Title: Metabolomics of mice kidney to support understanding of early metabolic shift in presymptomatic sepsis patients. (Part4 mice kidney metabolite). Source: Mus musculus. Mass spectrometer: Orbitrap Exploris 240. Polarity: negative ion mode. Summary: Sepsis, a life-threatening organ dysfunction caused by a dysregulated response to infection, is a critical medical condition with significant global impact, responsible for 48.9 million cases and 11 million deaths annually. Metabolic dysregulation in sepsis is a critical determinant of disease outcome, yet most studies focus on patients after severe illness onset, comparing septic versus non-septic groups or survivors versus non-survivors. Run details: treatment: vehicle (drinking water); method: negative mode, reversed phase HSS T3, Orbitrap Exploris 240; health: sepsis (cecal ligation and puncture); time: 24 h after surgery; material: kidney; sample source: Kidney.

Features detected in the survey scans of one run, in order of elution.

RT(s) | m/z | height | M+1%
274 | 296.956 | 2.7e5 | 11
274 | 574.309 | 2.1e5 | 37
274 | 402.984 | 1.7e5 | -
274 | 337.960 | 1.2e5 | -
274 | 303.930 | 1.0e5 | -
274 | 279.954 | 9.3e4 | -
274 | 286.928 | 8.9e4 | -
274 | 341.954 | 8.4e4 | -
274 | 276.899 | 7.9e4 | -
274 | 150.018 | 7.4e4 | -
275 | 250.922 | 9.9e4 | -
275 | 308.125 | 4.0e5 | -
275 | 248.925 | 1.3e5 | -
275 | 345.214 | 9.3e4 | -
276 | 475.205 | 5.3e5 | -
276 | 356.000 | 2.2e5 | -
276 | 187.109 | 1.6e5 | -
276 | 366.028 | 1.1e5 | -
276 | 376.057 | 1.0e5 | -
276 | 405.979 | 7.4e4 | -
277 | 407.052 | 2.5e5 | 17
277 | 403.904 | 2.2e5 | -
277 | 405.901 | 1.9e5 | 12
277 | 200.056 | 1.6e5 | -
277 | 359.031 | 1.4e5 | -
277 | 357.997 | 1.3e5 | -
277 | 302.045 | 1.3e5 | -
277 | 466.206 | 1.2e5 | -
277 | 463.151 | 1.1e5 | -
277 | 342.987 | 1.1e5 | -
277 | 129.019 | 1.1e5 | -
277 | 113.989 | 9.5e4 | -
277 | 371.921 | 9.4e4 | -
277 | 390.933 | 9.1e4 | -
277 | 383.990 | 8.1e4 | -
277 | 385.989 | 7.6e4 | -
277 | 231.099 | 3.2e5 | -
277 | 305.968 | 1.6e5 | -
278 | 329.220 | 3.4e5 | -
278 | 405.163 | 2.7e5 | 15
278 | 103.040 | 1.8e5 | -
278 | 364.003 | 1.6e5 | -
278 | 353.974 | 1.2e5 | -
278 | 343.946 | 1.1e5 | -
278 | 295.939 | 1.0e5 | -
278 | 345.942 | 7.5e4 | -
279 | 336.168 | 2.4e5 | 15
279 | 276.102 | 2.3e5 | -
279 | 344.031 | 1.5e5 | -
279 | 369.979 | 1.3e5 | -
279 | 334.003 | 1.1e5 | -
279 | 345.039 | 1.0e5 | -
279 | 371.976 | 7.6e4 | -
280 | 259.094 | 4.4e5 | -
280 | 386.241 | 9.5e4 | -
280 | 435.985 | 9.1e4 | -
280 | 371.082 | 9.1e4 | -
280 | 319.067 | 8.6e4 | -
281 | 403.068 | 3.5e5 | -
281 | 372.139 | 2.7e5 | -
281 | 393.040 | 2.6e5 | -
281 | 383.011 | 2.4e5 | -
281 | 385.008 | 1.6e5 | -
281 | 358.071 | 1.4e5 | -
281 | 371.241 | 8.3e4 | -
281 | 187.072 | 1.8e5 | -
281 | 345.091 | 1.4e5 | -
281 | 316.115 | 1.3e5 | -
281 | 136.863 | 8.6e4 | -
281 | 652.343 | 8.3e4 | -
282 | 332.146 | 1.5e5 | -
282 | 319.987 | 1.1e5 | -
282 | 330.016 | 8.5e4 | -
282 | 263.071 | 8.0e4 | -
282 | 245.060 | 7.7e4 | -
283 | 207.837 | 3.0e5 | -
283 | 205.840 | 2.9e5 | -
283 | 221.842 | 1.2e5 | -
283 | 123.902 | 1.2e5 | -
283 | 163.847 | 1.2e5 | -
283 | 161.850 | 1.1e5 | -
283 | 209.834 | 9.9e4 | -
283 | 219.863 | 9.6e4 | -
283 | 237.934 | 8.2e4 | -
283 | 255.822 | 7.4e4 | -
283 | 258.182 | 4.2e5 | 13
283 | 197.902 | 2.5e5 | -
283 | 229.874 | 2.4e5 | -
283 | 219.845 | 1.8e5 | -
283 | 336.859 | 1.6e5 | -
283 | 239.903 | 1.6e5 | -
283 | 256.955 | 1.1e5 | -
283 | 172.868 | 1.1e5 | -
283 | 134.988 | 8.9e4 | -
283 | 199.899 | 8.7e4 | -
283 | 231.871 | 7.9e4 | -
283 | 129.867 | 7.5e4 | -
284 | 160.842 | 3.8e5 | 4
284 | 204.981 | 2.5e5 | -
284 | 136.910 | 1.7e5 | -
